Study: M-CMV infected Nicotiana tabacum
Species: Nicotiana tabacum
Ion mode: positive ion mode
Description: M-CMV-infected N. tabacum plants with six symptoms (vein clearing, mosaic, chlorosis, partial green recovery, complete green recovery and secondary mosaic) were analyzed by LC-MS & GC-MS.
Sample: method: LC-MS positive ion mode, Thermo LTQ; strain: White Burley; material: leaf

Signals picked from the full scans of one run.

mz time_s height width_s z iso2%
504.9 38 3.2e4 3 - -
878.6 38 3.1e4 3 1 -
512.9 38 2.5e4 3 - -
778.6 38 2.3e4 2 - -
756.7 38 2.2e4 4 - -
549.0 38 2.0e4 3 - -
938.8 38 1.6e4 2 1 -
924.7 38 1.6e4 2 - -
923.4 38 1.3e4 2 - -
853.5 38 1.1e4 5 - -
830.9 38 9.1e3 4 - -
880.4 38 4.8e4 2 - -
796.8 38 4.5e4 3 1 -
510.8 38 4.2e4 2 - -
275.0 38 4.1e4 2 - -
714.5 38 4.0e4 2 - -
716.6 38 4.0e4 1 - -
964.4 38 3.9e4 2 - -
464.8 38 3.7e4 1 - -
630.6 38 3.6e4 2 - -
882.5 38 3.5e4 1 - -
800.5 38 3.4e4 2 1 -
962.3 38 3.2e4 1 - -
191.0 38 3.0e4 3 - -
359.0 38 3.0e4 2 - -
426.8 38 3.0e4 2 - -
628.1 38 2.9e4 3 - -
632.9 38 2.8e4 2 - -
754.8 38 2.8e4 3 1 -
442.9 38 2.7e4 2 - -
798.5 38 2.7e4 2 1 -
678.7 38 2.4e4 3 - -
629.7 38 2.2e4 1 - -
696.7 38 2.2e4 2 - -
884.5 38 2.0e4 2 - -
802.6 38 1.9e4 3 - -
762.7 38 1.8e4 2 - -
174.9 38 1.8e4 5 - -
837.6 38 1.7e4 2 - -
718.7 38 1.6e4 3 - -
752.3 38 1.6e4 2 - -
846.6 38 1.6e4 2 - -
952.9 38 1.5e4 3 - -
921.6 38 1.5e4 2 - -
967.6 38 1.4e4 2 - -
668.8 38 1.4e4 5 - -
793.8 38 1.4e4 3 - -
758.7 38 1.3e4 3 - -
585.1 38 1.2e4 5 - -
848.7 38 1.1e4 8 - -
360.9 38 1.0e4 3 - -
975.6 38 1.0e4 5 - -
856.4 38 9.9e3 7 - -
841.2 38 9.5e3 3 - -
109.0 38 8.8e3 4 - -
342.9 38 4.1e4 2 1 -
376.1 38 3.9e4 3 - -
870.6 38 3.6e4 2 - -
786.6 38 3.6e4 2 - -
626.0 38 3.5e4 2 - -
694.7 38 3.2e4 2 - -
610.7 38 3.1e4 2 1 -
295.0 38 2.8e4 2 - -
378.7 38 2.7e4 2 - -
259.1 38 2.5e4 3 - -
753.7 38 2.5e4 2 - -
669.6 38 2.2e4 2 - -
752.8 38 2.1e4 2 - -
583.9 38 2.0e4 2 - -
864.4 38 1.9e4 2 - -
792.5 38 1.9e4 3 - -
670.7 38 1.7e4 3 - -
382.9 38 1.6e4 5 - -
444.8 38 1.5e4 4 - -
749.6 38 1.5e4 2 - -
834.5 38 1.5e4 6 - -
612.8 38 1.5e4 2 - -
345.0 38 1.4e4 2 - -
428.9 38 1.4e4 3 - -
877.7 38 1.4e4 2 - -
948.4 38 1.4e4 6 - -
684.8 38 1.3e4 4 - -
996.5 38 1.3e4 2 1 -
958.4 38 1.2e4 3 - -
872.6 38 1.1e4 3 - -
836.8 38 1.1e4 3 - -
983.8 38 1.1e4 2 1 -
586.1 38 1.1e4 5 - -
873.7 38 1.1e4 3 - -
874.6 38 1.1e4 4 - -
593.9 38 1.0e4 4 - -
575.6 38 9.7e3 3 - -
586.9 38 8.8e3 3 - -
700.5 39 5.2e4 2 - -
189.1 39 3.8e4 2 - -
524.8 39 3.3e4 2 - -
784.7 39 3.0e4 2 - -
536.8 39 3.0e4 2 - -
786.2 39 2.7e4 4 - -
620.7 39 2.7e4 2 - -
